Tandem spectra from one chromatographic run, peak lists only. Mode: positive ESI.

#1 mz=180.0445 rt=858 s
MZ | rel. int.
56.9657 | 958
97.9918 | 683
98.9616 | 92
113.9639 | 46
116.0021 | 335
116.9721 | 1000
134.0126 | 37
139.9878 | 790
140.0682 | 41
140.9513 | 46
140.9961 | 75
148.9618 | 67
155.9746 | 43
178.1226 | 43

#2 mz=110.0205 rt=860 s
MZ | rel. int.
86.0068 | 28
87.0046 | 526
88.0047 | 171
89.0022 | 23
93.0578 | 1000
94.0611 | 129
96.0098 | 164
97.0099 | 249
98.0075 | 87
100.0116 | 30
106.0148 | 56
108.0811 | 804

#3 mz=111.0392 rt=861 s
MZ | rel. int.
72.9378 | 54
87.0045 | 1000
88.0047 | 304
89.0016 | 132
90.9481 | 33
94.0610 | 167
96.0097 | 309
97.0100 | 520
98.0076 | 180
98.0132 | 26
100.0115 | 126
106.0153 | 101
107.0132 | 28
109.0844 | 128

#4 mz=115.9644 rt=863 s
MZ | rel. int.
62.0246 | 29
71.0298 | 1000
72.0286 | 187
80.0350 | 372
81.0337 | 63
83.0384 | 50
91.0017 | 149
92.0001 | 147
92.9995 | 115
94.0455 | 33
100.0247 | 51
114.0916 | 32

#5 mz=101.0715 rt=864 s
MZ | rel. int.
56.9656 | 132
59.0612 | 536
60.0452 | 1000
61.0403 | 43
61.0486 | 28
79.0185 | 45
88.0237 | 73
101.0713 | 24

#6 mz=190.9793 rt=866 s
MZ | rel. int.
100.0247 | 87
105.0035 | 34
105.9633 | 415
107.9601 | 211
110.0089 | 109
128.0193 | 1000
129.0204 | 112
146.0297 | 179
149.0210 | 33
149.9527 | 119
151.0354 | 83
151.9498 | 58
167.9634 | 76
169.9604 | 48

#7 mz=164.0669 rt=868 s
MZ | rel. int.
82.0144 | 133
100.0247 | 1000
101.0254 | 138
102.0222 | 126
118.0351 | 468
119.0359 | 60
120.0326 | 53
121.9579 | 60
123.0404 | 127
123.9549 | 48
124.0405 | 28
140.0298 | 44
141.0508 | 52
142.9668 | 227

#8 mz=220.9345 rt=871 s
MZ | rel. int.
57.0706 | 88
90.9771 | 425
111.9686 | 137
112.9672 | 153
139.9241 | 128
139.9635 | 156
140.9608 | 180
157.9739 | 211
158.9720 | 202
174.9849 | 231
176.9805 | 306
199.9964 | 468
203.1434 | 170
219.1742 | 1000

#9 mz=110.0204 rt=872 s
MZ | rel. int.
87.0046 | 494
88.0047 | 177
89.0023 | 33
93.0578 | 1000
94.0609 | 142
96.0097 | 158
97.0099 | 271
98.0074 | 55
100.0113 | 54
106.0151 | 34
108.0811 | 792

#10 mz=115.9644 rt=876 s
MZ | rel. int.
62.0245 | 33
71.0298 | 1000
72.0285 | 186
80.0350 | 367
81.0337 | 74
83.0385 | 48
91.0016 | 127
92.0001 | 128
92.9995 | 115
94.0455 | 35
100.0247 | 55
114.0916 | 30

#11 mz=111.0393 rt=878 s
MZ | rel. int.
72.0818 | 26
86.0068 | 28
87.0046 | 1000
88.0048 | 378
89.0017 | 131
90.9480 | 26
94.0611 | 167
96.0097 | 360
97.0099 | 674
98.0076 | 266
100.0115 | 198
106.0152 | 95
107.0129 | 28
109.0844 | 125

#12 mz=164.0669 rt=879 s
MZ | rel. int.
82.0144 | 140
100.0248 | 1000
101.0256 | 129
102.0223 | 121
105.0338 | 29
118.0351 | 382
119.0359 | 63
120.0325 | 52
121.9579 | 46
123.0405 | 121
123.9551 | 28
140.0297 | 49
141.0506 | 46
142.9669 | 202

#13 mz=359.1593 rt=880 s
MZ | rel. int.
60.0179 | 24
62.9824 | 86
77.9695 | 216
83.8685 | 30
90.9771 | 112
163.0752 | 35
221.0544 | 74
222.0624 | 346
223.0660 | 34
288.3072 | 33
291.1724 | 42
357.2603 | 357
359.1593 | 1000

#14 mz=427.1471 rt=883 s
MZ | rel. int.
50.0795 | 35
69.9311 | 40
75.0178 | 38
81.0708 | 43
87.1116 | 42
90.9770 | 147
222.0639 | 109
250.9392 | 45
281.8941 | 51
359.1591 | 1000
360.1625 | 244
361.1658 | 49

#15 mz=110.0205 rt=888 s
MZ | rel. int.
86.0067 | 27
87.0046 | 448
88.0047 | 131
89.0023 | 35
93.0578 | 1000
94.0610 | 130
96.0097 | 172
97.0099 | 272
98.0075 | 85
100.0115 | 55
106.0150 | 42
108.0811 | 765

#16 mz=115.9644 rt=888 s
MZ | rel. int.
62.0245 | 31
71.0298 | 1000
72.0285 | 192
80.0350 | 369
81.0337 | 68
83.0385 | 47
91.0016 | 124
92.0001 | 135
92.9994 | 109
94.0455 | 30
100.0247 | 50
114.0916 | 30

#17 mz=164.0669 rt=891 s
MZ | rel. int.
82.0144 | 140
94.0655 | 28
100.0247 | 1000
101.0254 | 133
102.0223 | 133
105.0338 | 40
118.0351 | 379
119.0360 | 60
120.0325 | 52
121.9580 | 48
123.0405 | 102
140.0298 | 45
141.0508 | 52
142.9668 | 226

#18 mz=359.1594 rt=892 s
MZ | rel. int.
50.9513 | 47
62.9825 | 125
69.0711 | 53
71.0863 | 54
77.9694 | 266
90.9772 | 201
107.0048 | 55
163.0753 | 108
222.0625 | 363
279.0029 | 92
357.2619 | 70
359.1594 | 1000

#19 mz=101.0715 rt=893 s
MZ | rel. int.
56.9657 | 106
59.0613 | 646
60.0452 | 1000
61.0403 | 41
61.0486 | 28
79.0185 | 42
88.0237 | 61
101.0714 | 32

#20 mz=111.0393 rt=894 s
MZ | rel. int.
72.0817 | 22
72.9378 | 52
87.0046 | 1000
88.0048 | 326
89.0026 | 137
93.0577 | 33
94.0611 | 136
96.0098 | 404
97.0100 | 764
98.0076 | 281
100.0114 | 154
106.0152 | 134
107.0129 | 32
109.0843 | 164

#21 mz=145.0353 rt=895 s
MZ | rel. int.
56.9657 | 149
62.9299 | 131
64.9281 | 44
70.0133 | 96
79.0185 | 900
88.0237 | 927
90.0201 | 52
97.0289 | 88
102.9897 | 51
103.9559 | 83
121.9664 | 1000
122.0194 | 391
123.9645 | 415
124.0151 | 76

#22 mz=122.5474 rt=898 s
MZ | rel. int.
56.9657 | 357
70.0133 | 69
79.0185 | 723
88.0237 | 1000
94.0656 | 21
97.0289 | 109

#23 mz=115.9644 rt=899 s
MZ | rel. int.
62.0245 | 36
71.0298 | 1000
72.0285 | 178
80.0350 | 367
81.0337 | 64
83.0383 | 48
91.0016 | 117
92.0001 | 133
92.9994 | 100
94.0454 | 23
100.0247 | 53
114.0916 | 27

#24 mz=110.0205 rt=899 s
MZ | rel. int.
86.0066 | 25
87.0046 | 388
88.0047 | 197
89.0025 | 53
93.0578 | 1000
94.0611 | 143
96.0098 | 170
97.0099 | 317
98.0075 | 62
100.0114 | 61
106.0151 | 44
108.0811 | 756

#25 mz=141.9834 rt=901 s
MZ | rel. int.
56.9656 | 85
70.0132 | 44
79.0185 | 578
88.0237 | 1000
97.0289 | 141
116.9722 | 24
120.0237 | 28

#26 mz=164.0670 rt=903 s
MZ | rel. int.
82.0144 | 146
100.0247 | 1000
101.0255 | 134
102.0223 | 125
118.0351 | 394
119.0359 | 51
120.0325 | 54
121.9582 | 37
123.0405 | 109
123.9549 | 35
140.0295 | 36
141.0509 | 43
142.9669 | 225

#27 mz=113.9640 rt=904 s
MZ | rel. int.
62.0244 | 32
71.0298 | 1000
72.0285 | 141
80.0350 | 591
81.0336 | 81
83.0384 | 46
89.0019 | 21
89.0401 | 26
91.0016 | 192
92.0000 | 125
92.9994 | 56
98.0075 | 31
100.0068 | 27
100.0247 | 61

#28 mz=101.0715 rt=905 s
MZ | rel. int.
56.9657 | 110
59.0613 | 693
60.0452 | 1000
61.0404 | 36
61.0486 | 28
79.0185 | 38
88.0237 | 73
101.0712 | 27

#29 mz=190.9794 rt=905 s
MZ | rel. int.
100.0248 | 86
105.9633 | 310
107.9602 | 176
110.0089 | 105
118.0349 | 30
128.0193 | 1000
129.0204 | 112
146.0298 | 172
149.0202 | 43
149.9529 | 104
151.0351 | 102
151.9497 | 48
167.9632 | 64
169.9604 | 29

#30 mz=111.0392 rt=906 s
MZ | rel. int.
72.9378 | 43
87.0046 | 1000
88.0047 | 411
89.0019 | 217
93.0576 | 59
94.0560 | 35
94.0610 | 166
96.0098 | 445
97.0099 | 665
98.0075 | 330
100.0116 | 174
106.0151 | 75
107.0128 | 59
109.0844 | 145

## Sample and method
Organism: Streptomyces nojiriensis
Acquired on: Q Exactive HF
Study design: Test upload of LC-MS data from Streptomyces nojiriensis, strain JCM3382, with three runs that appear to be replicates.
This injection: strain: JCM3382
Project: Test upload 20210730 test Data set
Keywords: none
